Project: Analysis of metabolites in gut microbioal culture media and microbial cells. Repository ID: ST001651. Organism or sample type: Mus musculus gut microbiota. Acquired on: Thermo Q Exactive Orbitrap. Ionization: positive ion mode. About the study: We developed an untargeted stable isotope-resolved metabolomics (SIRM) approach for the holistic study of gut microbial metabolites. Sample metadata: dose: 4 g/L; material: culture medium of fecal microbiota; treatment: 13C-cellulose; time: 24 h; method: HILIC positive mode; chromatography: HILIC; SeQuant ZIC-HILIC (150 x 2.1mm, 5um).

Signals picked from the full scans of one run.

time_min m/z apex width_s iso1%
8.86 202.0709 3.4e6 9 -
8.86 224.1126 3.4e6 7 -
8.86 548.2372 3.4e6 9 31
8.86 262.1216 3.3e6 9 -
8.86 217.0819 2.9e6 7 -
8.86 193.0318 2.7e6 9 -
8.86 151.1229 2.7e6 13 -
8.86 245.1127 2.6e6 9 -
8.86 255.0970 2.1e6 21 -
8.86 184.0604 2.0e6 10 -
8.86 227.0191 2.0e6 9 -
8.86 93.1212 1.8e6 20 -
8.86 235.0656 1.6e6 7 -
8.86 373.1709 1.4e6 9 -
8.86 279.1184 1.4e6 7 -
8.86 90.9676 1.4e6 7 -
8.86 125.1399 1.4e6 11 -
8.86 161.0919 1.2e6 9 -
8.86 347.1554 1.2e6 9 -
8.86 102.9852 1.1e6 7 -
8.86 144.0388 1.0e6 4 -
8.86 145.1699 9.4e5 34 -
8.86 261.1440 9.4e5 7 -
8.86 100.1125 9.1e5 11 -
8.86 158.1651 8.9e5 26 -
8.86 136.1121 8.5e5 7 -
8.86 244.1653 8.1e5 6 -
8.86 224.1278 7.0e5 236 -
8.86 231.0908 6.4e5 17 -
8.86 273.0898 5.6e5 10 -
8.86 290.1702 5.5e5 7 -
8.89 209.0918 3.0e6 16 -
8.89 76.0949 2.9e6 21 -
8.89 332.1447 1.1e6 9 -
8.89 255.1814 1.0e6 10 -
8.89 181.1333 8.1e5 10 -
8.89 311.1234 6.6e5 6 -
8.89 440.0781 6.6e5 4 -
8.89 346.1601 4.9e5 9 -
8.91 268.0304 1.1e6 11 -
8.91 294.1111 7.8e5 7 -
8.91 229.0133 7.1e5 4 -
8.91 333.2125 5.9e5 10 -
8.93 373.1823 2.0e6 10 -
8.93 110.0716 9.9e5 10 -
8.96 158.1539 2.1e6 36 -
8.96 189.9990 1.1e6 10 -
8.96 184.0717 5.3e5 7 -
8.98 93.0655 3.3e6 6 -
8.98 171.9884 1.5e6 9 -
8.98 244.0271 1.3e6 9 -
8.98 166.0532 1.0e6 9 -
8.98 454.1955 9.8e5 9 -
8.98 149.0266 8.7e5 9 -
8.98 529.2723 5.3e5 13 -
9.01 203.1389 1.8e6 19 12
9.01 90.0580 5.4e5 10 -
9.01 285.9867 4.5e5 11 -
9.03 204.1342 5.3e5 13 -
9.05 159.1491 6.7e5 26 -
9.05 348.0855 6.7e5 13 -
9.05 246.1809 6.0e5 20 -
9.08 156.1383 2.1e6 29 -
9.08 163.9833 1.2e6 19 14
9.08 137.0912 9.4e5 10 -
9.08 317.1926 5.6e5 16 -
9.08 138.0945 4.6e5 11 -
9.08 345.1326 4.6e5 11 -
9.10 200.1029 1.1e6 11 -
9.10 175.1715 4.9e5 29 -
9.15 174.1681 2.0e6 31 -
9.15 371.6623 6.8e5 13 37
9.15 218.1497 6.2e5 16 -
9.17 217.1293 2.0e6 14 13
9.17 259.1288 1.1e6 6 -
9.17 350.0472 4.7e5 9 -
9.20 172.0603 2.3e6 14 9
9.20 229.1293 1.0e6 14 -
9.20 300.9977 9.6e5 13 -
9.20 219.1361 6.5e5 13 -
9.22 262.6137 4.3e6 14 25
9.22 132.0656 3.4e6 21 6
9.22 593.2588 2.1e6 14 27
9.22 235.1285 1.5e6 13 -
9.22 524.2198 1.3e6 14 29
9.22 364.1101 7.6e5 13 -
9.22 150.0494 6.2e5 14 -
9.22 246.1446 5.0e5 13 -
9.22 360.2235 4.9e5 16 -
9.24 74.0608 1.6e6 13 -
9.24 263.6172 1.4e6 16 26
9.24 123.0758 7.6e5 11 -
9.24 269.0621 6.5e5 16 -
9.24 271.0686 5.2e5 14 -
9.27 146.0924 5.0e6 6 -
9.27 189.1232 3.6e6 16 12
9.27 191.1299 1.8e6 14 15
9.27 150.0671 5.0e5 9 -
9.29 287.1709 7.0e5 13 -
9.31 190.0167 2.2e6 13 10
9.31 269.0256 1.8e6 13 17
9.31 347.1920 6.0e5 13 -
9.31 222.0428 5.3e5 11 -
9.31 134.0633 5.0e5 16 -
9.31 226.0563 5.0e5 11 -
9.34 175.0712 5.0e6 11 6
9.34 84.0450 1.3e6 16 -
9.34 315.0429 8.5e5 10 -
9.34 132.0566 6.5e5 11 -
9.34 253.0815 5.5e5 11 -
9.34 161.0920 5.4e5 13 -
9.34 329.0467 4.7e5 10 -
9.34 185.9710 4.6e5 26 -
9.36 102.0554 1.1e6 17 -
9.36 244.0926 1.0e6 11 -
9.36 331.0444 7.5e5 10 -
9.36 283.1033 6.5e5 13 -
9.36 174.0872 5.5e5 16 -
9.36 60.9108 5.4e5 14 -
9.39 225.1231 3.9e6 11 10
9.39 274.1029 3.6e6 30 12
9.39 285.9867 2.0e6 11 -
9.39 238.1540 1.5e6 13 -
9.39 133.0608 1.5e6 13 -
9.39 202.0708 9.6e5 16 -
9.39 152.0738 8.8e5 11 -
9.39 306.1202 5.5e5 13 -
9.39 156.0654 5.3e5 16 -
9.41 636.3009 2.2e6 24 34
9.41 194.0481 2.1e6 14 7
9.41 523.7526 1.3e6 13 57
9.41 304.1134 1.2e6 13 17
9.41 242.0149 1.1e6 11 -
9.41 570.1832 6.9e5 21 34
9.41 392.2132 6.6e5 11 -
9.41 177.0215 5.5e5 16 -
9.43 122.0966 2.5e6 11 -
9.43 105.0702 2.3e6 9 -
9.43 175.1076 2.0e6 14 14
9.43 190.1184 1.9e6 11 7
9.43 241.1292 1.4e6 13 -
9.43 173.0920 4.5e5 11 -
9.46 100.0761 4.5e6 11 -
9.46 87.0446 3.1e6 7 -
9.46 177.1143 1.5e6 14 -
9.48 230.1133 2.3e6 16 -
9.48 226.0819 1.8e6 26 11
9.48 160.1080 1.2e6 14 -
9.48 375.2232 6.3e5 19 -
9.48 318.1291 5.7e5 21 -
9.51 244.1401 1.9e6 13 10
9.51 132.0768 1.8e6 6 -
9.51 304.0415 4.8e5 13 -
9.53 122.0965 3.4e6 26 10
9.53 119.0897 3.1e6 9 -
9.53 258.9838 2.6e6 13 9
9.55 350.0468 7.9e5 11 -
9.55 118.0812 5.2e5 19 -
9.58 102.0634 7.9e5 7 -
9.58 348.0314 4.8e5 11 -
9.60 132.0768 4.6e6 7 4
9.60 105.0702 2.8e6 21 6
9.60 236.0220 1.1e6 11 -
9.60 255.1699 8.7e5 44 -
9.62 72.0451 4.1e6 14 4
9.62 442.2164 2.2e6 19 72
9.62 214.1547 1.6e6 17 11
9.62 286.1505 1.4e6 14 13
9.62 266.0689 7.0e5 16 -
9.62 245.1129 4.5e5 16 -
9.65 662.8209 2.9e6 19 56
9.65 509.1905 2.1e6 14 21
9.65 523.2061 1.7e6 11 22
9.65 134.0448 1.5e6 11 -
9.65 188.0552 1.1e6 11 -
9.65 162.0759 1.0e6 16 -
9.65 137.1073 9.4e5 31 -
9.65 69.0343 8.0e5 16 -
9.65 403.2293 7.9e5 13 -
9.65 228.0992 7.6e5 29 -
9.65 176.1029 5.7e5 13 -
9.65 118.1201 4.6e5 14 -
9.67 137.0548 9.6e5 10 -
9.67 262.1394 5.8e5 14 -
9.67 136.0514 4.6e5 11 -
9.70 220.0272 2.1e6 11 9
9.70 224.0043 1.8e6 14 -
9.70 148.0335 1.4e6 6 -
9.70 618.2717 7.0e5 11 -
9.72 465.2006 2.3e6 21 23
9.72 202.0166 1.7e6 11 8
9.72 329.1734 1.0e6 17 -
9.72 348.0853 9.6e5 10 -
9.72 300.9976 7.7e5 11 -
9.72 176.0487 6.9e5 16 -
9.72 302.1454 6.2e5 16 -
9.72 83.0497 6.0e5 16 -
9.72 330.0129 5.0e5 14 -
9.72 142.0498 4.8e5 14 -
9.74 122.0998 1.5e6 17 15
